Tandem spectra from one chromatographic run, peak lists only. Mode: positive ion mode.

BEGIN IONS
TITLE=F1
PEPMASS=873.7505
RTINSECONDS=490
184.0740 14
815.6978 100
873.7505 20
END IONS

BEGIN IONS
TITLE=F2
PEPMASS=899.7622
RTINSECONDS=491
184.0739 12
714.6438 1
779.6358 2
780.6161 4
812.6118 2
815.6925 1
816.6879 4
823.6923 2
835.1600 1
837.6866 3
838.6761 3
839.0190 2
839.6852 43
840.6001 3
841.7131 100
847.6735 2
878.6859 1
899.7615 16
END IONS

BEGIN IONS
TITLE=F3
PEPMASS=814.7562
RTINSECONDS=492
184.0731 26
185.0757 3
424.4880 100
629.5444 8
673.6175 1
796.6780 2
END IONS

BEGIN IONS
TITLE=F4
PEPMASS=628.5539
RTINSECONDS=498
100.1135 1
123.1149 1
183.1762 1
211.2051 1
262.2472 2
262.2614 1
264.2716 3
327.2402 1
327.2577 1
355.2841 14
383.3147 21
411.3434 22
439.3773 11
467.4099 15
495.4225 1
495.4453 2
523.4723 8
551.5101 2
593.5349 1
593.5584 1
610.5750 1
628.5476 100
END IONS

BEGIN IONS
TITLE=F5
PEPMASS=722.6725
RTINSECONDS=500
59.0652 10
88.1130 89
89.1161 13
102.1296 4
262.2537 8
263.2505 6
282.2777 84
452.2165 5
581.5335 8
605.6158 5
607.5587 100
616.6161 10
617.6049 54
624.5140 5
634.6088 5
635.6072 9
635.6312 8
654.3261 6
662.1213 4
678.5688 5
705.4920 8
705.5399 8
END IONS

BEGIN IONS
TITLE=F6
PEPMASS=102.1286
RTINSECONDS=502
53.0043 1
57.0729 1
58.0686 4
59.9001 1
60.0485 52
60.0852 35
61.0687 1
74.0998 2
84.0832 1
102.1299 100
END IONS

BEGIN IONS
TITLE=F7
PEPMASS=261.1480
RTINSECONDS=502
54.9900 3
54.9983 8
88.1116 7
98.9765 100
99.9804 31
140.0013 35
140.9634 8
141.0039 42
141.0369 25
149.0648 9
158.9954 18
159.0363 18
159.9873 35
159.9975 18
160.0379 27
201.0555 5
201.0685 15
244.1347 5
END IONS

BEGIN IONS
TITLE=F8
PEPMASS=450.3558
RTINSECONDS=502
59.0636 100
60.0661 13
60.0845 11
88.1154 4
102.1288 2
149.0259 10
167.0281 2
236.1366 2
279.1602 3
351.3489 4
354.9906 3
377.1052 2
391.2916 9
END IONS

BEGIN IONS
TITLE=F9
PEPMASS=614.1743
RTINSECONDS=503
253.2589 1
281.0145 1
295.0283 1
313.2739 9
327.2879 9
341.3088 7
555.1600 12
563.3148 1
563.3420 2
579.5298 68
597.4046 1
597.5423 3
614.1794 100
END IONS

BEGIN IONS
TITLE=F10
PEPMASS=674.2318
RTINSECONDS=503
498.1555 1
521.1368 2
555.1700 6
557.1666 3
612.2300 1
614.1785 100
616.1743 73
638.1572 3
657.4535 2
674.2267 23
END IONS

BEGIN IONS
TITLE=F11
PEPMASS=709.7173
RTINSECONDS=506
88.1137 34
264.2674 4
282.2802 1
586.5924 2
604.5978 19
622.6108 8
632.6219 3
650.6337 1
709.7142 100
END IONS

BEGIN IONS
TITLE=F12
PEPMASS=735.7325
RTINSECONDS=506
88.1140 52
252.2696 1
264.2682 6
282.2776 1
600.6071 1
612.6064 3
630.6178 37
648.6265 17
733.3835 1
735.7303 100
END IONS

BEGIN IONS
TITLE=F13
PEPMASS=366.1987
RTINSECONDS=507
84.0843 1
88.1133 50
127.0920 1
181.0770 1
201.0445 15
223.1109 4
237.1646 1
254.9101 2
265.1571 3
278.2165 2
279.0934 100
279.1790 2
282.1798 4
283.1858 5
307.1565 2
324.1932 1
331.2527 6
349.3022 3
366.2023 33
END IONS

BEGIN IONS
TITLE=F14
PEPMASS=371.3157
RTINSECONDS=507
55.0548 9
59.0623 28
59.0726 9
88.1134 69
102.1264 19
111.0465 30
129.0529 80
147.0660 40
159.1208 5
259.1982 13
284.2008 69
284.2246 14
354.3286 15
354.3662 100
END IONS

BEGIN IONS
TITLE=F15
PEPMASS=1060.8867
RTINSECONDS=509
413.2670 5
670.6089 100
731.4875 1
1060.8789 39
END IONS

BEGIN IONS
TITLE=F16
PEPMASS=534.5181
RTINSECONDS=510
88.1124 2
143.0172 1
143.1532 1
144.1176 1
145.0139 2
252.2677 4
264.2688 41
270.2788 1
282.2804 5
294.2779 1
330.2151 1
331.2085 1
397.0489 2
427.1075 1
439.1187 1
504.4981 1
516.5182 11
517.4141 10
517.5163 1
534.5237 100
END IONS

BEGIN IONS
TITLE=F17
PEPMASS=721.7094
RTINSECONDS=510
59.0634 4
74.0978 7
88.1137 3
236.2354 18
262.2478 4
264.2682 8
451.2172 19
580.5396 10
586.5952 5
604.5383 3
604.6030 98
606.5515 100
617.1606 2
622.5767 6
622.6146 29
623.4968 12
630.6208 35
648.6246 12
658.6500 3
676.6425 3
704.5299 9
721.7141 95
END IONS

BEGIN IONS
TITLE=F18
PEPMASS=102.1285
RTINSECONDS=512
53.0038 1
57.0716 1
58.0681 4
59.8995 1
60.0476 56
60.0841 36
72.0827 1
74.0984 3
84.0851 1
102.1287 100
END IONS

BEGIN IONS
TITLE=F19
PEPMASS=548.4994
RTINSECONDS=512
99.1158 1
102.1258 1
107.0499 9
149.0596 32
163.1095 4
167.0690 16
205.1269 2
219.1779 3
264.2626 1
419.3539 58
461.2679 2
475.4121 81
475.4663 2
531.2620 1
531.4794 11
548.5040 100
END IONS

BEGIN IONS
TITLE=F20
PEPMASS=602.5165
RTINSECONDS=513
88.0762 2
88.1146 47
441.3835 1
525.2268 4
602.5137 100
END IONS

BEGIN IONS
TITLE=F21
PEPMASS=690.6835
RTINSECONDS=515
59.0630 8
263.2380 2
266.2721 2
334.2831 1
337.2644 3
340.2894 1
369.3497 2
393.2357 2
393.3328 3
399.3330 3
575.5026 79
606.6093 3
632.6344 1
672.6215 1
673.4647 5
673.4985 1
673.5278 1
688.4369 3
690.6801 100
END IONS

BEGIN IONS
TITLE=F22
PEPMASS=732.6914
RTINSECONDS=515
59.0617 6
133.0875 1
184.0722 4
339.2880 4
359.2858 3
359.3020 4
615.6322 2
616.1713 4
631.6284 2
633.6417 9
634.6533 2
634.6766 2
645.6563 2
647.6091 3
656.6192 3
670.8200 1
672.6210 2
674.6290 4
697.5971 3
715.5822 6
715.6263 1
732.6954 100
END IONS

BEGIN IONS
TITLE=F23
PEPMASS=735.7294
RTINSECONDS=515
88.1136 19
184.0755 1
250.2493 1
262.2516 2
264.2735 1
278.2853 1
282.2783 1
339.2897 2
612.6163 1
617.1766 3
618.1830 1
618.6112 7
630.6165 14
636.6262 4
644.6274 2
648.6238 6
662.6628 1
675.2272 1
718.4968 1
718.5209 1
735.7310 100
END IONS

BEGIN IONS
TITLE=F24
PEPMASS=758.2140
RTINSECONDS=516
124.9975 1
147.0665 2
184.0720 23
207.0361 1
221.0849 3
281.0500 13
295.1065 4
341.0162 11
355.0609 5
415.0215 2
415.0431 1
429.0692 4
429.1004 5
503.1061 10
503.1308 3
616.1646 2
662.1443 2
673.6113 2
758.2200 100
END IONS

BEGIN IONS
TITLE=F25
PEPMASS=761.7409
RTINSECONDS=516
88.1130 17
184.0739 42
185.0794 11
264.2653 7
278.2905 9
369.3511 3
614.1750 9
626.6203 7
638.6124 4
644.6275 61
656.5999 6
656.6259 7
662.6287 18
662.6591 2
674.6316 5
703.5765 4
718.4949 4
761.7491 100
END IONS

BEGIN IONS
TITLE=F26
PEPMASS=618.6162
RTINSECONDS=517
228.2687 1
250.2547 1
252.2693 3
264.2677 29
278.2848 2
282.2802 4
370.3523 1
500.1654 1
520.5033 1
559.1605 1
559.1790 1
588.6090 2
600.6012 8
616.6660 1
618.6147 100
END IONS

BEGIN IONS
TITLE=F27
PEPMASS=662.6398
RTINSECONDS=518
250.2538 1
252.2664 2
264.2677 20
278.2845 14
282.2772 3
296.2968 2
440.3760 1
614.6223 3
626.6182 8
626.6500 1
644.6302 100
645.5931 1
662.6360 40
END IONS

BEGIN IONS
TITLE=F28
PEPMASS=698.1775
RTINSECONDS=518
207.0338 1
221.0835 2
281.0461 1
295.1027 2
369.1195 2
369.3515 14
370.3577 2
443.1463 1
498.1381 2
521.1389 13
579.1465 2
593.1508 2
594.1689 17
638.1564 100
656.1667 9
663.5734 1
681.2263 1
681.5819 1
698.1764 58
END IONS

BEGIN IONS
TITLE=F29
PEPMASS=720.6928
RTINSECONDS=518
59.0635 6
88.1140 1
184.0673 1
264.2706 1
283.2785 1
313.1404 2
369.3534 3
419.2639 1
421.2699 1
579.5274 5
605.5493 42
616.1859 1
617.2023 1
619.6364 1
622.4665 1
644.6491 1
660.1175 1
660.1393 1
661.1367 3
662.6440 1
703.5248 1
720.6927 100
END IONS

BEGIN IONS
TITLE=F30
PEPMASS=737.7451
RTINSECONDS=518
59.0634 7
88.1138 9
102.1283 23
178.9981 2
264.2678 3
265.2712 2
432.2875 1
579.5374 8
618.6195 4
618.6451 1
619.6261 3
620.6240 10
632.6243 1
636.6283 6
637.6287 1
638.6343 5
650.6265 1
650.6470 4
684.5625 1
702.5706 4
720.5654 2
737.7463 100
END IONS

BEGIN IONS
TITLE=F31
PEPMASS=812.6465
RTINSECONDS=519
184.0742 5
208.0021 1
264.2674 2
308.2928 1
310.3135 1
339.2921 8
341.3004 4
365.3030 2
393.3298 1
448.3731 1
462.2873 2
474.3515 1
474.3680 5
627.5309 36
658.6074 4
671.6346 2
671.6564 2
794.6916 5
795.5437 1
795.5903 1
810.0117 1
812.6375 100
END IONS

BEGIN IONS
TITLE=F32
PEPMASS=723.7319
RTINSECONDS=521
88.1138 28
250.2541 1
264.2670 2
282.2808 1
283.2821 1
369.3506 4
370.3557 5
600.5988 1
608.5737 2
618.6176 16
624.6311 2
625.5101 1
636.5421 1
636.6300 7
663.4533 1
688.5709 1
723.7322 100
END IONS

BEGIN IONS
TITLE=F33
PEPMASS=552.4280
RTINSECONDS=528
119.0878 2
165.1304 2
171.1177 2
191.1431 2
205.1593 6
209.1351 2
264.2704 6
283.2105 3
309.2193 2
336.2459 13
349.2533 5
366.2943 3
380.3067 5
393.3219 2
406.3224 8
439.3333 2
459.3623 4
460.3665 5
472.3679 38
534.5193 9
535.5450 5
552.4327 100
END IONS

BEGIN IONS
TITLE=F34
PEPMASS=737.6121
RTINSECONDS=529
59.0634 2
88.1136 64
102.1308 2
179.0030 3
264.2699 5
397.4590 2
431.2789 3
432.2778 5
579.5333 23
612.2562 2
614.6182 3
620.6312 15
632.6312 44
638.6416 34
650.6390 17
677.5050 2
684.5661 4
702.5728 21
720.5128 3
720.5817 6
735.3873 2
737.6109 100
END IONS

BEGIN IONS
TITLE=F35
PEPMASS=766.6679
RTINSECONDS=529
88.1140 9
102.1287 5
184.0728 8
282.2778 6
293.2361 2
308.2886 3
310.3048 4
311.2350 2
341.3106 2
359.2501 3
361.2751 2
581.5441 12
619.1769 4
619.5038 4
625.5212 14
633.6440 3
651.5362 33
660.6243 4
681.5908 2
707.5084 4
749.5117 16
766.6627 100
END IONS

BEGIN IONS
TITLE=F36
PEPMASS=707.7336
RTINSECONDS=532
88.1135 8
268.2978 12
340.2880 4
340.3585 3
367.3452 3
368.3378 4
369.3492 3
410.3719 4
452.5230 6
590.6146 13
592.5474 18
608.6275 67
620.5172 3
630.5187 4
632.6327 7
634.6357 4
650.6442 10
672.5885 9
672.6729 4
690.5095 3
690.7151 68
707.7352 100
END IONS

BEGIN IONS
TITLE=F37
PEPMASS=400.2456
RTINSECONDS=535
88.1136 100
102.1279 3
121.0603 2
199.0730 2
219.1692 2
234.0936 2
271.1534 8
300.1865 2
311.2940 2
339.9611 1
382.3019 4
383.2518 4
383.2773 6
400.2489 40
END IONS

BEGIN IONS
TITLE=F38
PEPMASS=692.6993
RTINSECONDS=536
59.0639 5
88.1149 1
265.2451 1
307.2657 4
313.2684 1
368.3952 2
393.2376 2
393.3363 2
577.5185 100
616.6547 2
634.6696 1
657.5670 5
657.5930 2
674.6440 4
675.4923 6
675.5635 1
675.6919 2
692.7067 61
END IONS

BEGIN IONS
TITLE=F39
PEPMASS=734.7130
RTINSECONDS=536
59.0630 5
88.1140 3
184.0741 4
264.2696 1
435.3283 1
437.3667 1
567.5170 1
616.1407 1
616.1757 4
617.6364 1
633.6403 3
634.6453 1
635.6399 3
638.1312 1
638.1635 2
639.1737 1
658.6021 1
658.6579 3
674.2238 1
676.6599 1
717.5970 2
734.7083 100
END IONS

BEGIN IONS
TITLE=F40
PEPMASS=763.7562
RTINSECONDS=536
88.1133 17
184.0734 2
264.2718 2
310.3068 2
339.2884 1
557.1669 3
616.1010 1
616.1738 55
617.1819 3
640.6474 1
658.6492 13
676.6584 6
703.2944 1
746.5536 1
746.5761 2
763.7625 100
END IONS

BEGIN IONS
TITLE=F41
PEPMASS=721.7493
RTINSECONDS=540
59.0632 1
88.1133 29
266.2845 1
369.3514 2
370.3557 2
397.2736 1
451.2187 2
580.5352 1
606.5528 9
616.6365 1
617.1777 1
623.4927 1
634.6483 11
653.6614 1
658.6490 3
662.1470 1
676.6603 1
686.6113 1
704.5553 1
721.7523 100
END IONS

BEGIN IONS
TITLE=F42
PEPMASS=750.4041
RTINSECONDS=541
88.1131 6
310.3113 3
432.3505 2
616.1622 4
616.1901 1
617.1804 35
654.1253 2
674.6451 2
693.3459 1
709.3791 100
715.6179 2
750.4085 20
END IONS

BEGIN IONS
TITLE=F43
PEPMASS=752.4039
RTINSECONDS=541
88.1137 14
89.1157 2
361.2705 4
389.3027 2
392.2878 3
611.5323 2
619.1766 3
634.6553 4
635.6348 2
635.6583 7
646.6572 2
647.6483 8
652.6492 5
653.6606 22
664.6718 2
665.6506 2
665.6755 2
667.6006 2
670.6678 2
710.3810 3
711.3763 100
752.4072 20
END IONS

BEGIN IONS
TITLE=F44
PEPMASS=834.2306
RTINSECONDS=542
88.1128 2
184.0749 4
207.9982 2
221.0871 3
281.0474 3
282.0498 1
342.0153 2
355.0696 9
356.0701 3
357.0712 6
415.0283 2
431.0934 3
503.0964 2
504.1036 2
616.1765 2
649.5184 3
683.5771 2
709.4096 1
747.4917 3
772.1041 2
775.5218 1
834.2342 100
END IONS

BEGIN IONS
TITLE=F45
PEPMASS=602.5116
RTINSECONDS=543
88.1134 44
125.1046 1
542.5587 1
567.5223 2
602.5147 100
END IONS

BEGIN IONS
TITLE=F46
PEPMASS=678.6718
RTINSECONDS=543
88.1147 2
102.1313 1
264.2667 2
266.2829 1
284.2896 2
302.2993 2
369.3511 2
394.4078 1
559.1593 1
563.5594 2
580.5377 6
616.1742 2
617.1643 4
618.1810 28
619.1849 1
620.5189 17
642.6579 3
643.6594 1
660.6607 45
661.4561 2
661.6833 1
678.6692 100
END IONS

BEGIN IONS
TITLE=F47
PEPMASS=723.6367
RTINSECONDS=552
59.0632 5
88.1135 9
369.3466 3
370.3527 2
495.2567 2
551.3198 2
603.5508 2
607.3898 4
608.5673 13
625.5224 4
636.6623 6
663.4548 18
663.6343 4
664.6389 4
664.6611 2
665.6432 3
680.6230 10
681.6151 4
688.6247 2
705.6733 3
706.4831 3
723.6331 100
END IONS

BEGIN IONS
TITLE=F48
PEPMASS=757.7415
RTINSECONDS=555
83.0873 1
100.1132 23
337.2407 3
338.2431 2
697.5869 8
755.3184 1
757.7406 100
END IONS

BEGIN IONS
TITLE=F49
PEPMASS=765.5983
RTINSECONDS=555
88.1132 18
102.1280 1
107.9675 2
264.2674 2
343.2610 1
580.5362 4
617.1830 3
618.1800 9
660.6634 14
664.6507 2
678.6729 5
680.6184 99
683.6275 4
703.6030 7
765.5945 100
END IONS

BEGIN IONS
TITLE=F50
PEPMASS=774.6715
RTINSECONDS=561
88.1133 12
184.0742 1
715.4646 1
756.7250 4
774.6723 100
END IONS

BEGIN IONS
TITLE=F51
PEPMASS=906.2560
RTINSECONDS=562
147.0663 1
207.0314 1
221.0829 2
267.0030 1
281.0508 3
295.1030 1
341.0185 4
355.0688 11
400.9820 1
415.0415 1
429.0889 15
503.1073 2
818.7880 1
889.2323 1
906.2565 100
END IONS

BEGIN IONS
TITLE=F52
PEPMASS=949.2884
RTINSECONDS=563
59.0633 4
743.4472 1
801.4735 1
845.0848 1
845.4357 1
864.4830 1
864.6033 1
886.1437 1
887.5127 2
888.4500 1
889.4153 2
889.5259 1
889.5803 1
889.6305 1
913.4006 1
913.4357 2
932.7623 1
946.2366 1
949.2808 100
END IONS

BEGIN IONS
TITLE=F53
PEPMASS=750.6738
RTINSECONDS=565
88.1138 21
617.1804 1
732.7291 1
748.2834 1
750.6747 100
END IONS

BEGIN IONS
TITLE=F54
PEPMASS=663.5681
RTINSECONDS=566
135.1157 2
147.1177 3
161.1331 2
175.1494 2
179.1438 3
179.1823 1
189.1633 2
233.2283 1
243.2162 2
257.2219 1
259.2476 1
273.2578 1
277.2195 12
295.2265 34
369.3514 100
495.2680 2
551.3220 7
562.4017 5
576.4258 2
607.3926 6
646.5809 2
663.5670 67
END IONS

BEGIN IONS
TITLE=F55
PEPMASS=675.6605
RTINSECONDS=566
360.3519 15
577.5267 1
616.1750 8
617.1840 1
640.6264 100
658.6315 2
675.6629 20
END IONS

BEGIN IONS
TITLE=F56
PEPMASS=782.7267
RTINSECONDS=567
88.1136 16
184.0725 38
476.3253 2
477.3263 3
599.4980 4
641.5940 2
723.5018 5
724.6621 2
747.6052 4
747.6378 6
765.6435 2
782.7247 100
END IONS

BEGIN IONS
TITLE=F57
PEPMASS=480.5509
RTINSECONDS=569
88.1135 30
89.1165 12
90.1203 1
463.3881 1
480.5503 100
END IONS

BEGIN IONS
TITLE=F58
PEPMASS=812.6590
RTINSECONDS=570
184.0737 20
185.0770 2
197.0808 10
207.9977 3
341.3042 9
577.5131 1
605.5580 2
627.5329 100
735.4889 2
752.4062 1
752.4999 2
777.6058 2
795.5587 1
795.5970 3
795.6324 12
804.0724 1
END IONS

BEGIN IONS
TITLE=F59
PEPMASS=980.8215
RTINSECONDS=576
291.2316 7
347.2584 2
655.4910 11
963.7241 100
END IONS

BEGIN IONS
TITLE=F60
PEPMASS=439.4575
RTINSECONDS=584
84.0833 2
88.1138 100
89.1089 2
89.1175 3
102.1297 5
103.1300 1
239.1467 1
240.1563 8
251.1173 2
269.1620 2
352.1938 6
352.2231 8
352.2499 3
352.3548 19
379.2229 1
422.2173 2
422.3422 10
422.3594 2
439.4596 72
END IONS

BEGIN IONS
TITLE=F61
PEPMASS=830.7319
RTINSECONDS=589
531.4460 3
533.4608 10
535.4708 12
545.4492 2
546.5131 2
548.5394 10
550.5551 12
557.4564 3
559.4710 9
561.4858 4
566.5480 2
568.5692 6
571.4597 2
571.4824 3
573.4830 11
585.4884 4
599.5146 2
601.5135 7
795.6691 3
812.7823 10
813.6954 7
830.7219 100
END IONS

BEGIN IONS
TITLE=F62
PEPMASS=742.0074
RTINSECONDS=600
576.8531 2
577.8544 21
627.5372 1
638.1633 1
659.9295 10
660.1584 1
723.7443 1
742.0056 100
END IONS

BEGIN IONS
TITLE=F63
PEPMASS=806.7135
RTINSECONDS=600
184.0746 2
507.4409 5
509.4569 9
521.4543 4
522.5244 8
533.4543 7
535.4722 20
540.5320 3
547.4701 7
549.4880 12
550.5521 5
561.4914 5
563.5008 5
568.5579 2
575.4911 2
575.5139 2
577.5206 2
591.5377 2
771.6378 2
788.7715 4
788.8030 2
806.7221 100
END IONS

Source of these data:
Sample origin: Homo sapiens
Method: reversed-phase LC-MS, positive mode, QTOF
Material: plasma
Treatment: rest
Clinical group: scleroderma, high risk, normal pulmonary pressures
Data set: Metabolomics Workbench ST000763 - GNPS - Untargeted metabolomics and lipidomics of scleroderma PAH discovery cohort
